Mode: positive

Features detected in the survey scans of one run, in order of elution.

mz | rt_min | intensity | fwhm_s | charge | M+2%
236.999 | 0.07 | 4.5e3 | 3 | - | -
279.092 | 0.09 | 7.5e3 | 6 | - | -
308.960 | 0.09 | 2.7e3 | 2 | - | -
218.977 | 0.10 | 4.3e3 | 4 | - | -
339.071 | 0.10 | 2.9e3 | 16 | - | -
218.974 | 0.13 | 4.5e3 | 8 | - | -
255.013 | 0.13 | 3.8e3 | 2 | - | -
146.975 | 0.14 | 3.3e3 | 5 | - | -
241.979 | 0.15 | 3.6e3 | 4 | - | -
176.971 | 0.16 | 2.6e3 | 4 | - | -
229.142 | 0.16 | 2.6e3 | 5 | - | -
126.989 | 0.17 | 4.5e3 | 6 | - | -
257.975 | 0.18 | 7.1e3 | 5 | - | -
272.936 | 0.18 | 5.6e3 | 10 | - | -
218.977 | 0.18 | 4.3e3 | 3 | - | -
279.096 | 0.19 | 7.0e3 | 7 | - | -
255.010 | 0.19 | 3.9e3 | 6 | - | -
249.918 | 0.20 | 2.7e3 | 7 | - | -
172.957 | 0.20 | 2.7e3 | 9 | - | -
229.139 | 0.20 | 2.6e3 | 3 | - | -
302.927 | 0.21 | 2.7e3 | 8 | 1 | -
218.974 | 0.22 | 4.4e3 | 3 | - | -
271.916 | 0.23 | 3.3e3 | 3 | - | -
218.977 | 0.25 | 4.6e3 | 4 | - | -
146.974 | 0.26 | 3.4e3 | 6 | - | -
195.961 | 0.26 | 4.5e3 | 3 | - | -
167.547 | 0.27 | 3.5e3 | 4 | - | -
185.022 | 0.27 | 7.0e3 | 2 | - | -
220.023 | 0.27 | 6.6e3 | 3 | - | -
184.000 | 0.27 | 5.3e3 | 4 | - | -
203.222 | 0.28 | 1.1e4 | 2 | 1 | -
295.121 | 0.28 | 2.7e3 | 3 | - | -
129.137 | 0.29 | 6.4e3 | 2 | - | -
146.164 | 0.29 | 5.2e3 | 2 | - | -
112.111 | 0.29 | 4.4e3 | 2 | - | -
271.916 | 0.30 | 4.2e3 | 2 | - | -
341.102 | 0.30 | 3.8e3 | 2 | - | -
172.999 | 0.30 | 3.5e3 | 2 | - | -
199.611 | 0.30 | 5.3e3 | 2 | 2 | -
262.010 | 0.30 | 4.8e3 | 2 | - | -
159.560 | 0.30 | 3.6e3 | 2 | - | -
263.932 | 0.30 | 3.1e3 | 8 | - | -
171.100 | 0.30 | 3.0e3 | 1 | - | -
177.571 | 0.30 | 2.9e3 | 2 | - | -
82.012 | 0.31 | 1.7e4 | 2 | - | -
255.942 | 0.31 | 1.6e4 | 2 | - | -
239.966 | 0.31 | 1.6e4 | 2 | - | -
169.045 | 0.31 | 1.5e4 | 1 | - | -
198.939 | 0.31 | 1.4e4 | 2 | - | -
243.002 | 0.31 | 1.4e4 | 1 | - | -
146.028 | 0.31 | 1.1e4 | 2 | - | -
301.038 | 0.31 | 1.0e4 | 1 | - | -
126.996 | 0.31 | 8.1e3 | 2 | - | -
168.024 | 0.31 | 6.9e3 | 2 | - | -
168.564 | 0.31 | 6.6e3 | 2 | - | -
323.092 | 0.31 | 6.4e3 | 1 | 1 | -
186.034 | 0.31 | 4.8e3 | 2 | - | -
300.075 | 0.31 | 4.7e3 | 2 | - | -
73.531 | 0.31 | 4.6e3 | 2 | - | -
303.041 | 0.31 | 3.6e3 | 2 | - | -
83.013 | 0.31 | 3.0e3 | 2 | - | -
109.075 | 0.31 | 1.1e4 | 1 | - | -
126.101 | 0.31 | 1.0e4 | 2 | - | -
299.047 | 0.31 | 4.4e3 | 1 | - | -
256.954 | 0.31 | 4.3e3 | 5 | - | -
84.080 | 0.32 | 1.5e4 | 1 | - | -
185.115 | 0.32 | 5.5e3 | 2 | - | -
129.101 | 0.32 | 4.1e3 | 1 | - | -
298.189 | 0.32 | 3.3e3 | 1 | - | -
404.996 | 0.32 | 1.7e4 | 1 | - | -
188.176 | 0.32 | 1.3e4 | 2 | - | -
169.095 | 0.32 | 1.0e4 | 1 | - | -
420.971 | 0.32 | 9.2e3 | 1 | - | -
540.976 | 0.32 | 8.0e3 | 1 | - | -
524.995 | 0.32 | 6.4e3 | 1 | - | -
373.044 | 0.32 | 5.2e3 | 2 | - | -
220.166 | 0.32 | 3.3e3 | 2 | - | -
546.994 | 0.33 | 1.7e4 | 1 | - | -
440.873 | 0.33 | 1.5e4 | 1 | - | -
200.040 | 0.33 | 1.4e4 | 3 | - | -
456.849 | 0.33 | 1.3e4 | 2 | - | -
578.943 | 0.33 | 1.2e4 | 1 | - | -
494.979 | 0.33 | 1.1e4 | 1 | - | -
424.898 | 0.33 | 9.6e3 | 1 | - | -
524.840 | 0.33 | 9.4e3 | 1 | - | -
508.862 | 0.33 | 8.2e3 | 1 | - | -
592.828 | 0.33 | 7.8e3 | 2 | - | -
630.957 | 0.33 | 7.0e3 | 1 | - | -
576.850 | 0.33 | 6.9e3 | 1 | - | -
189.160 | 0.33 | 6.5e3 | 1 | - | -
322.869 | 0.33 | 6.3e3 | 1 | - | -
372.882 | 0.33 | 5.7e3 | 1 | - | -
614.984 | 0.33 | 5.4e3 | 1 | - | -
178.058 | 0.33 | 5.2e3 | 2 | - | -
356.909 | 0.33 | 4.8e3 | 1 | - | -
646.933 | 0.33 | 4.8e3 | 2 | - | -
291.012 | 0.33 | 4.2e3 | 1 | - | -
560.877 | 0.33 | 3.6e3 | 1 | - | -
582.869 | 0.33 | 1.8e4 | 1 | - | -
834.756 | 0.33 | 1.7e4 | 1 | - | -
336.845 | 0.33 | 1.6e4 | 2 | - | -
124.922 | 0.33 | 1.5e4 | 1 | - | -
430.917 | 0.33 | 1.5e4 | 1 | - | -
290.848 | 0.33 | 1.3e4 | 1 | - | -
231.988 | 0.33 | 1.3e4 | 2 | - | -
371.031 | 0.33 | 1.1e4 | 2 | - | -
412.849 | 0.33 | 1.1e4 | 1 | - | -
387.008 | 0.33 | 9.5e3 | 1 | - | -
396.876 | 0.33 | 9.5e3 | 1 | - | -
714.753 | 0.33 | 8.7e3 | 1 | - | -
616.816 | 0.33 | 7.8e3 | 1 | - | -
479.851 | 0.33 | 6.3e3 | 1 | - | -
498.906 | 0.33 | 5.8e3 | 1 | - | -
351.991 | 0.33 | 5.7e3 | 1 | - | -
90.975 | 0.33 | 5.6e3 | 2 | - | -
608.800 | 0.33 | 4.6e3 | 1 | - | -
575.000 | 0.33 | 4.2e3 | 1 | - | -
495.825 | 0.33 | 4.1e3 | 1 | - | -
179.090 | 0.33 | 4.1e3 | 2 | - | -
355.061 | 0.33 | 4.1e3 | 2 | - | -
606.949 | 0.33 | 3.5e3 | 1 | - | -
571.930 | 0.33 | 3.4e3 | 2 | - | -
507.013 | 0.33 | 3.0e3 | 1 | - | -
555.955 | 0.33 | 2.8e3 | 3 | - | -
336.014 | 0.33 | 2.7e3 | 1 | - | -
213.074 | 0.34 | 7.7e3 | 1 | - | -
197.101 | 0.34 | 6.5e3 | 2 | - | -
203.931 | 0.34 | 6.3e3 | 1 | - | -
185.959 | 0.35 | 1.7e4 | 2 | - | -
158.092 | 0.35 | 1.4e4 | 1 | - | -
162.955 | 0.35 | 9.1e3 | 2 | - | -
348.935 | 0.35 | 9.0e3 | 2 | - | -
364.903 | 0.35 | 8.2e3 | 1 | - | -
180.903 | 0.35 | 3.8e3 | 3 | - | -
157.108 | 0.35 | 2.9e3 | 1 | - | -
164.930 | 0.35 | 2.8e3 | 4 | - | -
369.027 | 0.35 | 1.6e4 | 2 | - | -
430.008 | 0.35 | 1.5e4 | 1 | - | -
298.055 | 0.35 | 1.5e4 | 2 | - | -
124.998 | 0.35 | 1.5e4 | 1 | - | -
110.069 | 0.35 | 1.4e4 | 2 | - | -
204.995 | 0.35 | 1.3e4 | 2 | - | -
347.037 | 0.35 | 1.2e4 | 2 | - | -
288.983 | 0.35 | 1.1e4 | 1 | - | -
137.070 | 0.35 | 8.5e3 | 2 | - | -
469.050 | 0.35 | 8.1e3 | 1 | - | -
494.036 | 0.35 | 7.7e3 | 1 | - | -
151.046 | 0.35 | 7.6e3 | 1 | - | -
163.970 | 0.35 | 7.1e3 | 2 | - | -
172.519 | 0.35 | 6.9e3 | 1 | - | -
399.147 | 0.35 | 6.6e3 | 2 | - | -
451.990 | 0.35 | 6.5e3 | 2 | - | -
488.058 | 0.35 | 6.4e3 | 1 | - | -
420.017 | 0.35 | 6.0e3 | 1 | - | -
263.012 | 0.35 | 5.7e3 | 2 | - | -
304.991 | 0.35 | 5.6e3 | 2 | - | -
328.055 | 0.35 | 5.1e3 | 2 | - | -
398.035 | 0.35 | 5.0e3 | 2 | - | -
485.055 | 0.35 | 4.7e3 | 2 | - | -
290.145 | 0.35 | 4.1e3 | 2 | - | -
139.530 | 0.35 | 4.0e3 | 2 | - | -
304.160 | 0.35 | 4.0e3 | 2 | - | -
389.129 | 0.35 | 3.9e3 | 1 | - | -
189.018 | 0.35 | 3.3e3 | 2 | - | -
155.041 | 0.35 | 2.6e3 | 2 | - | -
301.187 | 0.35 | 2.6e3 | 1 | - | -
159.075 | 0.36 | 1.1e4 | 2 | - | -
386.961 | 0.36 | 6.5e3 | 1 | - | -
261.948 | 0.36 | 5.6e3 | 2 | - | -
445.014 | 0.36 | 4.6e3 | 1 | - | -
466.997 | 0.36 | 4.5e3 | 1 | - | -
313.032 | 0.36 | 3.5e3 | 2 | - | -
298.993 | 0.36 | 3.4e3 | 2 | - | -
86.095 | 0.36 | 3.4e3 | 1 | - | -
497.060 | 0.36 | 2.8e3 | 2 | - | -
289.943 | 0.36 | 2.7e3 | 1 | - | -
274.992 | 0.36 | 2.7e3 | 2 | - | -
424.947 | 0.36 | 2.6e3 | 3 | - | -
489.118 | 0.36 | 1.3e4 | 2 | 1 | -
283.020 | 0.36 | 1.1e4 | 2 | - | -
102.053 | 0.36 | 7.6e3 | 1 | - | -
511.103 | 0.36 | 7.3e3 | 2 | - | -
268.982 | 0.36 | 3.8e3 | 2 | - | -
108.010 | 0.36 | 2.9e3 | 2 | - | -
290.965 | 0.36 | 2.9e3 | 3 | - | -
341.987 | 0.36 | 2.8e3 | 2 | - | -
381.082 | 0.37 | 1.7e4 | 2 | - | -
114.065 | 0.37 | 8.2e3 | 2 | - | -
284.078 | 0.37 | 6.7e3 | 2 | - | -
414.972 | 0.37 | 5.0e3 | 3 | - | -
257.003 | 0.37 | 3.9e3 | 1 | - | -
192.024 | 0.37 | 3.8e3 | 3 | - | -
340.020 | 0.37 | 3.1e3 | 3 | - | -
436.954 | 0.37 | 3.0e3 | 4 | - | -
335.075 | 0.37 | 3.0e3 | 2 | - | -
415.074 | 0.37 | 3.0e3 | 1 | - | -
321.940 | 0.37 | 2.7e3 | 2 | - | -
264.121 | 0.37 | 1.1e4 | 2 | - | -
332.989 | 0.37 | 8.9e3 | 2 | - | -
370.074 | 0.37 | 7.9e3 | 2 | - | -
